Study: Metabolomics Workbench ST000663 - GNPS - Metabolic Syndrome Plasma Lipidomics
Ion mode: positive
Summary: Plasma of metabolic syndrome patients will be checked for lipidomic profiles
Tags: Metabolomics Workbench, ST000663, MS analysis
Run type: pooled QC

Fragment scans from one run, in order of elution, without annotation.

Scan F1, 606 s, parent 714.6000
MZ:
161.1305 243.2101 259.2396 367.3397 368.3363 369.3522 385.3487 714.5994
rel. int.:
0.05 0.04 0.05 0.12 0.05 1.00 0.21 0.39

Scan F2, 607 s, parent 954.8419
MZ:
223.0646 266.9986 281.0495 282.0522 283.0476 297.0833 299.0694 341.0176 342.0181 343.0150 355.0699 356.0701 357.0671 358.0682 371.1011 372.1018 373.0980 374.0994 429.0878 430.0885 431.0862 432.0865 445.1201 446.1211 447.1198 448.1188 503.1071 504.1065
rel. int.:
0.13 0.14 0.34 0.13 0.11 0.14 0.12 0.27 0.14 0.12 1.00 0.53 0.49 0.13 0.92 0.51 0.48 0.15 0.38 0.25 0.22 0.09 0.38 0.25 0.23 0.09 0.08 0.07

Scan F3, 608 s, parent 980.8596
MZ:
102.1287 291.2323 599.5004 655.4948 963.7300 980.8562
rel. int.:
0.12 0.07 0.08 0.13 1.00 0.54

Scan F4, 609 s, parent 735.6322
MZ:
59.0661 184.0726 307.2990 579.4371 610.2604 628.2751 675.6198 735.6349
rel. int.:
0.15 0.07 0.02 0.05 0.08 0.06 0.03 1.00

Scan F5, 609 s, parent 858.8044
MZ:
559.4705 561.4867 563.5002 573.4835 575.4999 585.4839 599.5020 601.5173 841.7244
rel. int.:
0.20 1.00 0.19 0.06 0.05 0.11 0.66 0.20 0.32

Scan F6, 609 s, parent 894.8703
MZ:
88.1128 263.2394 313.2726 325.0800 325.0933 337.2722 559.4835 561.4894 563.5130 573.4814 577.3708 597.5047 599.5016 601.5312 621.4944 621.5414 825.6727 829.6151 829.6480 829.6810 834.5941 846.6918 847.6503 847.6687 859.6982 867.6467 877.7119 877.7402
rel. int.:
0.10 0.08 0.11 0.06 0.13 0.08 0.25 0.40 0.11 0.11 0.17 0.09 1.00 0.12 0.06 0.13 0.10 0.10 0.17 0.14 0.10 0.07 0.32 0.10 0.65 0.11 0.39 0.21

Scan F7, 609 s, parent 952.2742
MZ:
207.0329 221.0855 223.0621 267.0008 281.0519 283.0412 297.0782 341.0250 355.0695 359.0289 371.0995 415.0392 429.0855 429.1100 445.1202 503.1079 577.1191 952.2718
rel. int.:
0.02 0.08 0.03 0.07 0.14 0.03 0.06 0.10 0.48 0.03 0.55 0.02 0.30 0.04 0.34 0.11 0.03 1.00

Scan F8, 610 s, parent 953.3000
MZ:
221.0838 223.0641 266.9990 268.9807 281.0503 285.0078 297.0802 299.0641 324.9818 341.0162 342.0181 355.0695 356.0713 357.0663 359.0227 371.1029 372.1014 373.0962 415.0312 429.0872 430.0895 445.1206 446.1169 447.1088 503.1019 504.1064 505.1096 950.1913
rel. int.:
0.06 0.12 0.16 0.06 0.37 0.05 0.13 0.13 0.07 0.34 0.09 0.99 0.25 0.14 0.05 1.00 0.33 0.11 0.10 0.51 0.21 0.44 0.19 0.06 0.14 0.07 0.07 0.06

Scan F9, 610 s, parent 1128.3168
MZ:
207.0328 221.0845 281.0504 295.1043 299.0612 341.0170 355.0689 369.1216 415.0375 429.0881 503.1046 577.1237 651.1420 1111.2860 1124.6855 1128.3127
rel. int.:
0.01 0.03 0.03 0.02 0.01 0.02 0.11 0.01 0.01 0.12 0.04 0.02 0.01 0.03 0.01 1.00

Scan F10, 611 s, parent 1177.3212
MZ:
223.0636 267.0011 281.0486 282.0474 297.0811 341.0197 342.0180 355.0685 356.0706 357.0664 358.0682 371.1012 372.1015 373.0984 415.0347 429.0865 430.0860 431.0811 445.1197 446.1207 447.1156 503.0981 503.1170 519.1354 520.1382 521.1329 846.7398 1177.3125
rel. int.:
0.02 0.02 0.03 0.02 0.03 0.04 0.01 0.18 0.07 0.03 0.01 0.18 0.07 0.04 0.02 0.08 0.04 0.02 0.12 0.05 0.03 0.01 0.02 0.02 0.01 0.01 0.02 1.00

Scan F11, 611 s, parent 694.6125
MZ:
191.1096 205.1256 219.1426 265.2524 417.3451 457.3720 485.4002 579.5338 677.5789 694.6146
rel. int.:
0.05 0.04 0.04 0.06 0.05 0.10 0.06 1.00 0.27 0.72

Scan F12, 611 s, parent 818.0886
MZ:
519.4724 520.4758 520.5488 520.5628 521.4830 522.5013 538.5486 599.4954 600.4919 600.5187 602.5263 800.7098 800.7687
rel. int.:
0.59 1.00 0.07 0.16 0.15 0.15 0.10 0.10 0.16 0.05 0.13 0.30 0.81
